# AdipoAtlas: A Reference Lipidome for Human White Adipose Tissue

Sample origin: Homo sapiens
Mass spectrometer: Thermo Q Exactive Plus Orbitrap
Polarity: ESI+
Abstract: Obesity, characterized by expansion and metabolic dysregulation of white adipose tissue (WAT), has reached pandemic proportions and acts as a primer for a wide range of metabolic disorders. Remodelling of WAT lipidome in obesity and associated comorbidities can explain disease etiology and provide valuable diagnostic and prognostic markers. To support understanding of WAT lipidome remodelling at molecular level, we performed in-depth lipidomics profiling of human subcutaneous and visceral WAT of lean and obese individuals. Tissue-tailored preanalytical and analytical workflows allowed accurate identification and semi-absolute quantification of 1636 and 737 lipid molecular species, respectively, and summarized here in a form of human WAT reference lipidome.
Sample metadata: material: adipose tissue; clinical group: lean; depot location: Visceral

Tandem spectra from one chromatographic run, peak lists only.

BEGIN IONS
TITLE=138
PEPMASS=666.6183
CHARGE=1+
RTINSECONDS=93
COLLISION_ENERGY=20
52.9050 11
59.0501 100
115.1037 14
117.0912 60
133.0862 17
173.1181 13
175.1333 51
176.1355 14
213.8080 13
233.1748 22
331.1003 14
492.2047 16
END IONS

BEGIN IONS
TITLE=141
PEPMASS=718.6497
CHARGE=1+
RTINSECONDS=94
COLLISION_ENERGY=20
89.0605 100
133.0862 95
167.9498 28
177.1120 58
END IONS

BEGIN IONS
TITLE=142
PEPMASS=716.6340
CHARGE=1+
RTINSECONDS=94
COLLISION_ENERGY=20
59.0502 57
101.0601 100
133.0860 47
227.2015 29
END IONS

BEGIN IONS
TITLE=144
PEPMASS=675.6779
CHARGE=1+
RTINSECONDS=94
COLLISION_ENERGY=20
59.0501 100
81.8727 27
89.0603 81
111.0602 22
117.0911 65
133.0861 82
227.2009 41
255.2331 24
END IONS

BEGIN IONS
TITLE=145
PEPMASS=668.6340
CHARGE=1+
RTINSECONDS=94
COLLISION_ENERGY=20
55.0241 10
71.0899 64
71.0945 100
71.0965 30
78.9551 8
89.0603 18
199.1329 14
255.2310 10
303.1834 9
335.9523 10
355.2863 10
457.1906 9
550.2203 11
END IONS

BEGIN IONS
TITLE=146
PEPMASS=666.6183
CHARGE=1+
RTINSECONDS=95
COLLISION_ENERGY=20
59.0500 100
89.0606 14
115.0761 15
117.0842 12
117.0910 69
175.1320 29
213.0685 12
227.2009 14
232.7680 12
233.1737 25
478.5442 12
END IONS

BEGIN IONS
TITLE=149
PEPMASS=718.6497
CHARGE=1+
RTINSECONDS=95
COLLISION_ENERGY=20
59.0131 28
87.0452 34
89.0604 96
133.0865 100
177.1123 44
561.2914 33
658.4237 34
END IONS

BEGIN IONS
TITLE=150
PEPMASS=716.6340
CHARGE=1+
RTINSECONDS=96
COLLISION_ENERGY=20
59.0501 43
59.9188 15
89.0606 45
101.0602 100
117.0911 38
119.9893 16
133.0863 48
175.1329 22
223.8197 18
227.2000 20
569.2031 18
END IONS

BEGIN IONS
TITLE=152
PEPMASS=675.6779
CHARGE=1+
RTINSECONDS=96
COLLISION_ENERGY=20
53.9519 18
59.0501 62
117.0914 100
133.0867 46
177.1130 22
216.9502 20
227.2010 33
328.6909 22
452.5236 21
END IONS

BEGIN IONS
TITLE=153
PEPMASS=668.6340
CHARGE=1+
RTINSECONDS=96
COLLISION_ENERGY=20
50.9313 55
89.0602 65
95.0638 54
133.0865 100
177.2222 59
183.1441 58
192.1393 62
192.1676 57
227.2015 71
358.4396 64
369.2993 68
448.3183 59
455.4454 72
528.1853 62
END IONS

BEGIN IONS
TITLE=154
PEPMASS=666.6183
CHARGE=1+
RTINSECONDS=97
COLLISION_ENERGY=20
59.0502 41
71.0924 100
91.0362 5
116.8634 6
117.0913 36
133.0858 10
175.1327 17
240.3040 5
283.9931 6
321.1712 6
392.7696 7
END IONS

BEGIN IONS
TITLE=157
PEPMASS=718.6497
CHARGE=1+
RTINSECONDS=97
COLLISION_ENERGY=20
85.1020 47
89.0606 100
133.0861 100
183.8460 33
203.9093 44
405.7191 38
END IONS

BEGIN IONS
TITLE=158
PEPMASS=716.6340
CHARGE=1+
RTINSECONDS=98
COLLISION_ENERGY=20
59.0501 51
89.0603 46
96.0809 14
101.0604 100
101.0661 19
133.0864 51
175.1339 16
177.1115 23
227.2019 39
246.1528 17
323.1043 16
END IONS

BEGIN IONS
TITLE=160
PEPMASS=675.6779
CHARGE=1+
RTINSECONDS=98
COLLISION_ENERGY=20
59.0502 100
66.0546 32
89.0603 62
117.0915 58
133.0859 54
154.9027 28
292.1300 35
394.4218 36
507.0045 31
END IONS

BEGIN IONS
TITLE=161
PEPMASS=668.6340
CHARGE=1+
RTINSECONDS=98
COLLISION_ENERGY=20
90.0956 55
107.9669 60
133.0867 64
199.1325 100
239.1437 60
273.3090 62
318.3937 63
356.7236 66
432.9557 59
565.3495 54
END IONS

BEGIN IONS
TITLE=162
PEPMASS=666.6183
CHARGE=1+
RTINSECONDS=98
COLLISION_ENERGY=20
56.9078 11
59.0500 100
63.9959 10
89.0602 17
115.0761 13
117.0919 68
175.1334 39
177.1134 12
201.8536 15
233.1751 28
END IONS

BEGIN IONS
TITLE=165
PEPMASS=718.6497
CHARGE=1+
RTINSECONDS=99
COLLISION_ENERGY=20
60.9470 31
77.0611 35
87.0445 49
89.0604 100
103.0397 35
133.0859 92
177.1118 43
189.0556 35
258.0689 42
407.4421 36
END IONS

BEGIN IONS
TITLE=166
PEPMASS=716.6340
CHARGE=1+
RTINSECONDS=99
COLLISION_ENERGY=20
51.0772 19
55.9318 17
59.0501 49
73.0290 23
84.8843 17
87.0449 26
89.0603 44
101.0603 100
128.9414 19
133.0859 63
134.8726 17
177.1111 20
227.2013 46
304.8763 17
326.7017 24
382.3314 18
434.2970 20
END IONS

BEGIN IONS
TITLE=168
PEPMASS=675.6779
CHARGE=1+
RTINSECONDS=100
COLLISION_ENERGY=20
59.0500 100
89.0602 60
117.0910 81
133.0860 61
136.0492 26
169.8229 29
175.1326 45
227.2000 39
278.2776 26
356.7563 30
396.3077 28
END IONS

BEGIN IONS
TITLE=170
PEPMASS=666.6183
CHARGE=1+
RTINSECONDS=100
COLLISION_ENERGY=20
57.0345 13
59.0500 100
60.0533 10
73.9301 11
87.0452 12
99.0806 11
114.9553 12
117.0914 62
175.1329 29
233.1753 18
397.8853 12
406.2722 13
441.4160 12
END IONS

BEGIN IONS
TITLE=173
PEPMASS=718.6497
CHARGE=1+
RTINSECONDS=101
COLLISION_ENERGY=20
89.0606 100
133.0862 86
162.0598 29
177.1121 75
225.9920 26
270.1608 31
696.5430 29
END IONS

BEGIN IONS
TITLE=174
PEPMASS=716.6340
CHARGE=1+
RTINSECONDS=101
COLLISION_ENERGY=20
59.0501 61
87.0447 23
89.0604 67
101.0604 100
115.0760 24
117.0913 41
133.0862 75
188.8825 19
227.2001 25
258.0418 18
258.9574 18
517.2255 18
END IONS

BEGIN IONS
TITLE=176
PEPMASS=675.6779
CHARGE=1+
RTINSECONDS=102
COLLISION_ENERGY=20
59.0502 100
63.9158 29
89.0604 53
95.0551 31
117.0914 53
133.0858 40
169.8883 32
175.1329 44
177.1133 36
205.1311 33
274.7405 33
304.7295 32
324.1893 45
392.9109 34
434.1896 41
532.7263 41
590.7073 38
633.3960 33
END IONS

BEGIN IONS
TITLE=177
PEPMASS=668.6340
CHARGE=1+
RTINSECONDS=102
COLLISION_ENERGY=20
59.0502 85
69.0826 61
89.0606 80
133.0867 90
199.1324 100
215.1293 74
450.3505 72
END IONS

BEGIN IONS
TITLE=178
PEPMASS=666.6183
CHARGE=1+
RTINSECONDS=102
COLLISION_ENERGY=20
50.9073 9
59.0501 100
77.0421 10
115.0759 11
117.0913 46
118.0960 9
137.1089 10
175.1326 18
233.1743 18
255.2306 10
END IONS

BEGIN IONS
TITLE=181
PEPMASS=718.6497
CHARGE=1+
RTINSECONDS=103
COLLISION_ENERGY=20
71.0884 63
71.0930 100
89.0605 36
133.0861 28
177.1126 14
216.0765 8
255.2325 12
656.3805 11
END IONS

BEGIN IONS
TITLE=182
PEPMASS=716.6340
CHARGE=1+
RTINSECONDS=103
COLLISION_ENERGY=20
59.0500 75
89.0604 80
101.0602 100
117.0916 21
133.0860 59
175.1325 18
177.1125 34
227.1999 27
228.2401 20
396.2643 22
END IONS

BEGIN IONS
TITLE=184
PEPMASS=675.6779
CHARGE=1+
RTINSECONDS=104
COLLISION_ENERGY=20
59.0500 74
68.0756 30
89.0601 43
117.0914 100
133.0860 56
233.1763 39
324.1885 35
329.0679 35
520.2509 35
638.7373 34
END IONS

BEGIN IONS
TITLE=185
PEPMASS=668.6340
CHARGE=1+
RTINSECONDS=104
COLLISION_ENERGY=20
59.0499 75
133.0863 97
177.1136 78
199.1335 78
227.2009 100
END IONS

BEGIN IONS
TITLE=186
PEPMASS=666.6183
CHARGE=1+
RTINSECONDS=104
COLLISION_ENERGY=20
57.0342 10
59.0501 100
87.0447 15
101.0969 13
117.0914 65
126.8911 11
126.9010 8
175.1327 36
233.1754 19
242.0273 10
337.0562 10
END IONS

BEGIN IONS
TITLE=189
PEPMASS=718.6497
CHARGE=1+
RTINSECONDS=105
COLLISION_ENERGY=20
50.0604 36
89.0603 93
133.0864 100
177.1127 57
207.9125 31
255.2320 59
347.9978 39
394.0868 37
653.8924 50
END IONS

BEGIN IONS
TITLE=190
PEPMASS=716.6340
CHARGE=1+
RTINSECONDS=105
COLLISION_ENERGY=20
50.8971 6
59.0501 23
71.0900 100
71.0940 16
73.0294 6
89.0605 29
89.0832 6
101.0602 50
117.0913 18
133.0860 30
175.1325 7
177.1123 18
480.9171 8
END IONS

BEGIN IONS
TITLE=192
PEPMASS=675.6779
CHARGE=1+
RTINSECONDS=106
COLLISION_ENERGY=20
59.0500 100
89.0604 54
92.9003 22
117.0914 58
133.0863 36
175.1326 54
267.1225 25
323.1829 37
324.1893 39
371.4141 24
415.1779 34
434.1856 44
472.2411 31
489.2535 25
528.3015 43
END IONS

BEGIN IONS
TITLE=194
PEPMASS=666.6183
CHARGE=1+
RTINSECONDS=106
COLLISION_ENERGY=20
57.0345 12
59.0501 100
89.0600 10
115.0757 18
117.0913 88
118.0946 11
123.8972 10
175.1331 59
233.1755 26
275.0875 10
283.2635 13
349.6760 11
END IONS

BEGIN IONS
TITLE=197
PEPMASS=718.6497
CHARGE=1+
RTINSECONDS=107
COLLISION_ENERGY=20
89.0604 100
133.0864 93
251.0520 49
255.2324 88
442.1791 50
END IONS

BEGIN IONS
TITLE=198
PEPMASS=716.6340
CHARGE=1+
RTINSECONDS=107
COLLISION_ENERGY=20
59.0501 44
68.9587 12
89.0604 61
101.0603 100
117.0916 48
133.0862 73
135.1505 12
177.1122 49
236.8786 14
382.8997 14
480.2260 14
502.2801 16
END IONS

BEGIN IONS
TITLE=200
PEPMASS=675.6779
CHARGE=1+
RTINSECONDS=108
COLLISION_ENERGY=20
59.0501 80
89.0604 50
117.0915 100
118.8621 26
133.0861 55
149.8258 24
267.1214 40
323.1855 69
324.1874 76
384.4461 24
415.1718 25
416.1817 42
433.1866 37
434.1893 48
472.2460 51
490.2513 47
528.3069 58
559.3682 31
END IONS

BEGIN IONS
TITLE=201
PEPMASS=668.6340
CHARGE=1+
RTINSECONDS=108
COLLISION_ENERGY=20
53.0743 35
80.9484 61
89.0600 52
133.0862 100
172.0004 43
199.1339 58
203.8821 47
255.2322 95
388.4568 45
403.9097 42
410.6544 43
474.7434 47
END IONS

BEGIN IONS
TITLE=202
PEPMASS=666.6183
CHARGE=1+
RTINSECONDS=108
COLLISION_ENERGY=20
57.0344 10
59.0500 100
99.0811 16
105.9921 9
117.0917 68
143.0640 9
175.1331 33
233.1740 16
431.0804 10
END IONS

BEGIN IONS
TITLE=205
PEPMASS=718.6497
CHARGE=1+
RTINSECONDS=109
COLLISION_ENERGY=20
89.0602 100
101.8846 43
133.0858 96
177.1130 51
510.8479 49
588.6451 45
END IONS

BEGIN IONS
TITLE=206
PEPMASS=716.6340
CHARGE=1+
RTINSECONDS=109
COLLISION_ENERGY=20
55.9034 16
59.0501 45
87.0447 38
89.0602 84
101.0601 100
117.0914 44
133.0857 99
163.0399 16
175.1339 32
177.1125 54
459.0009 16
503.3039 25
555.9321 19
709.8766 19
END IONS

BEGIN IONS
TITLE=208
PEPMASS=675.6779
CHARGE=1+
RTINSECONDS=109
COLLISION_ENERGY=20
59.0501 29
71.0886 100
71.0930 45
71.0958 17
87.9779 8
89.0601 8
117.0916 22
133.0862 13
175.1337 9
177.1131 13
243.1850 8
267.1227 20
268.1252 15
323.1855 30
324.1891 17
381.0682 10
415.1759 13
416.1791 11
433.1882 17
434.1889 24
471.2376 14
472.2414 10
490.2538 19
528.3030 22
546.3156 9
END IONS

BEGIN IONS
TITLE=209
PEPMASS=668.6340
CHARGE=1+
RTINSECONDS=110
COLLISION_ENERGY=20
59.0501 100
65.9609 45
89.0603 63
233.0380 48
255.2326 65
574.0927 53
END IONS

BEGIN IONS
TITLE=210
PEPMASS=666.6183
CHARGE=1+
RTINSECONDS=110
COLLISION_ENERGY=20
59.0501 100
89.0602 18
115.0762 14
117.0913 83
133.0866 13
175.1331 37
220.8312 9
233.1742 18
256.1613 11
264.7465 11
END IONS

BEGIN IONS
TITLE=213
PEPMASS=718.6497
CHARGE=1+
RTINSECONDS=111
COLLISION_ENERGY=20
54.9211 52
89.0604 70
100.9862 54
133.0858 100
177.1127 76
180.2346 59
184.0741 60
198.9381 52
690.0555 64
END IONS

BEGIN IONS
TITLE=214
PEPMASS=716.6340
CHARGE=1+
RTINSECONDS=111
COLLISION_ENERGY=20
53.9839 11
57.0344 12
59.0502 36
87.0449 25
89.0604 79
101.0603 81
117.0912 19
133.0860 100
177.1123 39
300.8431 12
462.2828 11
549.0034 11
550.8353 12
696.4055 14
END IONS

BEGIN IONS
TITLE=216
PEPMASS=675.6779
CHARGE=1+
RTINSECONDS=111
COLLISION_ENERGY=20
59.0502 63
87.0447 19
117.0916 49
127.0327 19
133.0867 19
181.1113 17
229.1364 17
234.1785 25
267.1230 33
268.1261 27
299.9107 21
323.1372 17
323.1851 100
324.1899 51
415.1747 28
416.1781 33
433.1853 32
434.1903 55
472.2423 48
490.2539 54
528.3040 50
END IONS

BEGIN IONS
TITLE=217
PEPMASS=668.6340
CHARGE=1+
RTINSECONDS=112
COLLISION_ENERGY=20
59.0502 9
71.0883 100
71.0927 45
71.0955 17
112.9647 7
199.1323 10
215.1287 11
369.2952 9
435.2718 9
460.8897 9
522.9866 9
568.5927 9
END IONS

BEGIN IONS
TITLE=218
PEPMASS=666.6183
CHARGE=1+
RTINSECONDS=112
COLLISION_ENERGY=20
57.0346 9
59.0501 100
89.0606 9
101.0970 7
115.0759 10
117.0914 63
133.0867 10
175.1331 31
216.9537 8
233.1747 17
251.9248 7
END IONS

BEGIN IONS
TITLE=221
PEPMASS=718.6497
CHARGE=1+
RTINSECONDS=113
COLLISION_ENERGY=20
50.9250 60
54.0751 60
133.0865 100
177.1130 67
232.7578 57
423.1887 65
467.1269 61
588.2581 70
END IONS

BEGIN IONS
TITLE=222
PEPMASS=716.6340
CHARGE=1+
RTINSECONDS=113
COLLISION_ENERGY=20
59.0501 41
87.0448 13
89.0604 91
101.0602 78
117.0914 20
133.0862 100
149.0808 10
177.1120 37
198.0727 11
227.2017 11
309.2773 16
313.7200 11
398.4919 11
503.3097 16
592.0594 11
END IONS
